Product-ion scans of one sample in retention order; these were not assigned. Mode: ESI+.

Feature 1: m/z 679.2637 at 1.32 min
[337.104 42], [338.117 9], [365.134 100], [366.145 26]

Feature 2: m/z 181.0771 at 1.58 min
[81.020 18], [106.938 12], [108.956 12], [112.944 10], [124.050 9], [138.054 10], [165.081 28], [171.086 27], [181.077 100]

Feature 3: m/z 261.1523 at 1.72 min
[120.949 54], [129.106 39], [132.081 46], [144.101 34], [145.047 31], [172.025 49], [174.981 44], [177.941 36], [187.915 26], [198.108 38], [214.058 48], [214.083 30], [214.136 43], [226.135 56], [229.982 28], [230.069 36], [235.105 39], [244.052 38], [244.103 43], [244.158 100], [259.105 46]

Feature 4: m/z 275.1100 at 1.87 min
[155.056 9], [177.042 5], [189.201 8], [202.993 10], [217.087 8], [218.110 7], [221.115 9], [230.092 14], [259.084 6], [275.108 100]

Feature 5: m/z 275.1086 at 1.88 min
[106.027 5], [121.098 9], [138.047 9], [139.043 6], [142.073 8], [157.076 5], [193.040 5], [195.803 4], [216.015 10], [217.073 7], [217.098 5], [226.145 6], [228.096 11], [228.861 6], [229.084 6], [234.941 7], [251.073 5], [257.957 5], [259.117 14], [260.054 6], [263.979 8], [266.953 9], [275.109 100]

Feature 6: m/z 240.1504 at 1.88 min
[89.052 41], [91.067 10], [105.027 9], [107.066 14], [133.081 100], [134.085 9], [136.105 6], [137.060 8], [140.049 14], [151.090 11], [163.070 61], [177.050 9], [177.115 10], [178.124 6], [181.047 7], [183.104 10], [185.927 8], [190.961 8], [191.017 8], [195.103 7], [195.157 12], [196.918 10], [209.065 9], [212.960 6]

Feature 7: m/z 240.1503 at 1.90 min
[89.053 61], [107.062 5], [123.111 5], [133.082 100], [134.071 6], [134.088 4], [138.134 4], [151.093 10], [163.071 34], [168.037 5], [177.109 15], [181.057 4], [195.063 4], [195.118 6], [200.063 6], [215.070 5]

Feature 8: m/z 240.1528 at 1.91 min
[89.054 96], [107.065 4], [133.082 100], [134.085 9], [140.041 6], [152.096 5], [153.017 7], [155.066 5], [160.933 5], [163.072 53], [165.089 8], [165.163 6], [167.060 4], [168.030 5], [177.105 30], [178.135 5], [181.056 6], [195.119 16], [195.160 13], [215.964 5], [221.134 9], [235.082 4]

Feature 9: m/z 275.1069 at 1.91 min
[123.037 6], [144.078 7], [144.097 7], [160.910 5], [167.037 5], [174.965 4], [188.971 10], [199.022 4], [202.125 6], [212.090 5], [216.124 5], [228.151 5], [234.012 5], [237.067 6], [237.922 5], [239.015 4], [259.143 9], [262.953 5], [273.269 5], [275.110 100]

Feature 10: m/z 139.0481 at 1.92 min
[111.074 10], [117.044 12], [126.040 29], [139.048 100]

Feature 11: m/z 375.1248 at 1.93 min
[131.002 6], [136.063 6], [149.054 29], [150.057 8], [160.988 8], [223.062 9], [265.057 6], [270.033 7], [273.025 10], [275.043 6], [285.066 5], [298.143 10], [303.123 6], [309.097 6], [312.887 7], [313.126 9], [324.999 7], [345.048 6], [373.145 6], [375.125 100]

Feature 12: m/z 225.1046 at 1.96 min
[105.029 8], [113.958 6], [134.068 6], [136.033 5], [140.035 10], [153.085 5], [163.059 5], [175.034 9], [178.125 7], [179.949 5], [180.064 7], [190.928 8], [207.077 10], [215.015 6], [225.107 100]

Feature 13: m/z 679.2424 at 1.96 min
[337.104 53], [338.107 13], [339.111 6], [365.134 100], [366.142 34], [375.128 6], [677.121 4]

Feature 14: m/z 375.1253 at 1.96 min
[105.029 2], [132.985 2], [149.055 17], [150.060 2], [163.073 2], [182.093 1], [187.006 1], [215.047 1], [219.109 1], [240.047 3], [246.037 2], [273.090 3], [275.058 2], [277.070 2], [310.183 2], [311.072 2], [313.096 2], [313.119 2], [319.049 2], [339.031 1], [357.105 2], [358.189 1], [375.126 100]

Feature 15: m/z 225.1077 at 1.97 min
[89.053 9], [132.952 7], [139.063 6], [155.068 9], [158.044 7], [170.977 9], [174.966 6], [175.077 7], [179.106 9], [195.003 7], [207.102 8], [209.138 6], [212.989 8], [216.969 5], [217.004 6], [225.105 100]

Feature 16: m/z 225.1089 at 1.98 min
[97.025 5], [111.076 5], [115.051 4], [137.089 7], [149.007 7], [149.062 10], [155.100 5], [167.066 8], [188.067 8], [196.110 5], [200.988 7], [207.093 5], [208.969 4], [209.155 6], [225.109 100]

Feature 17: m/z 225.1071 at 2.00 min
[95.078 9], [109.093 5], [113.965 6], [118.037 11], [123.078 14], [125.057 7], [131.971 9], [136.933 6], [151.068 6], [169.061 7], [186.081 5], [192.061 11], [196.044 9], [197.007 9], [200.961 9], [203.025 5], [208.092 5], [208.962 12], [209.154 11], [225.106 100]

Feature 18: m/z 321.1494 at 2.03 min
[130.974 6], [139.048 5], [142.931 3], [155.103 6], [173.069 3], [242.167 3], [246.978 5], [253.069 5], [259.141 7], [269.031 4], [273.119 4], [287.162 4], [290.056 3], [301.103 6], [303.141 35], [304.136 5], [304.160 3], [305.151 4], [319.150 9], [321.151 100]

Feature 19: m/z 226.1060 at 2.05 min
[93.061 3], [95.041 2], [98.060 1], [123.076 2], [126.050 23], [128.947 2], [129.060 2], [155.066 2], [156.084 2], [163.082 3], [163.923 1], [170.058 4], [173.997 3], [181.044 4], [181.066 3], [183.120 1], [189.122 1], [194.996 3], [199.030 2], [200.977 1], [207.092 4], [207.137 3], [208.096 1], [209.087 2], [209.139 2], [226.106 100]

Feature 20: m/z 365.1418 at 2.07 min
[125.054 1], [131.078 1], [139.073 1], [145.103 1], [179.045 2], [197.009 1], [223.086 1], [229.091 1], [243.089 1], [246.066 1], [246.091 1], [248.981 1], [251.074 3], [262.100 2], [263.007 1], [277.099 1], [283.018 1], [287.076 2], [288.129 3], [294.151 1], [303.062 1], [303.143 16], [304.120 1], [304.144 3], [305.139 2], [307.002 1], [319.057 1], [319.198 1], [324.143 1], [325.206 2], [338.120 1], [363.160 2], [363.210 1], [365.137 100]

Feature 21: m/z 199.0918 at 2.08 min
[93.064 6], [101.022 5], [123.077 7], [125.056 7], [137.089 4], [139.074 8], [139.104 7], [140.102 5], [141.016 4], [152.104 7], [155.104 5], [156.061 6], [158.054 10], [163.064 6], [163.112 6], [174.952 6], [175.057 9], [176.012 8], [181.085 100], [181.981 8], [182.086 5], [183.102 4], [187.098 8], [199.089 45]

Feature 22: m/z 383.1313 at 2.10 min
[123.040 6], [160.994 7], [166.055 7], [167.018 5], [183.093 11], [185.047 7], [189.052 5], [192.072 4], [211.048 6], [221.069 13], [223.054 4], [223.094 14], [231.091 5], [252.120 5], [261.097 4], [267.080 7], [267.119 5], [287.107 5], [290.057 6], [290.118 5], [295.053 5], [304.090 5], [308.999 7], [327.052 5], [327.184 5], [349.219 5], [353.145 7], [355.103 7], [368.211 5], [381.169 12], [383.133 100]

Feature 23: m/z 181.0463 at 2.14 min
[81.027 6], [84.951 6], [93.066 9], [99.039 8], [108.064 7], [109.092 7], [123.042 8], [131.970 7], [149.097 18], [152.044 7], [154.046 10], [158.040 10], [165.088 15], [165.979 8], [181.045 100]

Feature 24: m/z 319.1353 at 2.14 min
[105.037 5], [123.075 3], [135.069 3], [137.055 4], [150.060 4], [159.117 3], [165.019 4], [182.006 2], [183.070 5], [183.094 4], [185.101 2], [201.133 4], [203.067 2], [205.102 4], [217.073 2], [236.071 4], [246.075 4], [251.084 4], [254.145 3], [258.066 2], [258.171 2], [261.069 2], [269.022 3], [272.157 2], [275.037 3], [276.102 2], [276.952 3], [281.046 4], [282.199 2], [290.099 3], [295.044 2], [300.187 3], [303.141 32], [304.231 2], [317.118 2], [319.137 100]

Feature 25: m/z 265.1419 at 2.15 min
[109.065 7], [133.061 8], [135.077 13], [139.035 10], [145.094 11], [147.113 8], [151.063 8], [157.099 15], [159.079 8], [161.094 19], [163.075 10], [165.091 22], [173.091 7], [175.073 36], [175.108 14], [176.077 6], [187.107 20], [188.084 6], [188.116 10], [189.084 15], [190.140 6], [191.142 7], [199.106 8], [201.126 10], [202.133 7], [203.106 17], [204.108 9], [217.120 16], [219.135 9], [223.046 7], [229.120 10], [235.131 14], [238.083 6], [247.131 46], [248.131 14], [265.139 100]

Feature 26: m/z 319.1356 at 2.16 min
[85.097 4], [116.068 3], [129.047 3], [139.067 4], [149.053 3], [151.064 5], [169.040 4], [182.055 4], [187.086 3], [188.068 3], [198.010 3], [209.041 3], [209.079 5], [217.035 3], [219.088 6], [225.098 3], [237.148 4], [240.123 3], [243.018 3], [244.147 4], [246.074 3], [252.915 3], [254.189 4], [258.079 3], [275.069 3], [284.060 3], [285.087 3], [286.926 3], [287.055 4], [293.144 3], [302.140 3], [303.141 25], [303.185 3], [304.147 5], [317.077 3], [319.135 100]

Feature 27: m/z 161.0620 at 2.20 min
[97.057 2], [107.038 2], [126.041 4], [129.028 4], [139.047 18], [142.992 2], [145.012 2], [161.061 100]

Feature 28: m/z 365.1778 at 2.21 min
[167.071 1], [205.068 1], [246.062 1], [275.048 1], [315.091 1], [324.201 3], [347.167 25], [348.168 3], [365.178 100]

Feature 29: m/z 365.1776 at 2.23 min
[185.076 2], [243.099 2], [324.201 1], [347.168 33], [348.166 2], [363.160 5], [365.178 100]

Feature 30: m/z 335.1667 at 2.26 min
[105.032 9], [109.023 6], [114.052 6], [137.055 83], [138.090 8], [144.063 7], [146.084 8], [149.058 8], [150.060 39], [151.067 8], [154.048 7], [167.066 43], [181.059 6], [181.120 7], [185.083 7], [193.102 6], [197.012 7], [211.073 11], [211.096 11], [229.027 7], [248.123 8], [251.094 6], [254.890 7], [259.048 9], [262.142 6], [273.074 6], [274.081 6], [292.078 7], [300.132 6], [303.097 9], [303.142 100], [304.137 10], [314.025 8], [316.131 9], [333.171 13], [333.224 6]

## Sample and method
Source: Homo sapiens
Mass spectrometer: maXis
Clinical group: healthy
Material: skin
Dataset: DrugMetabolism
Tags: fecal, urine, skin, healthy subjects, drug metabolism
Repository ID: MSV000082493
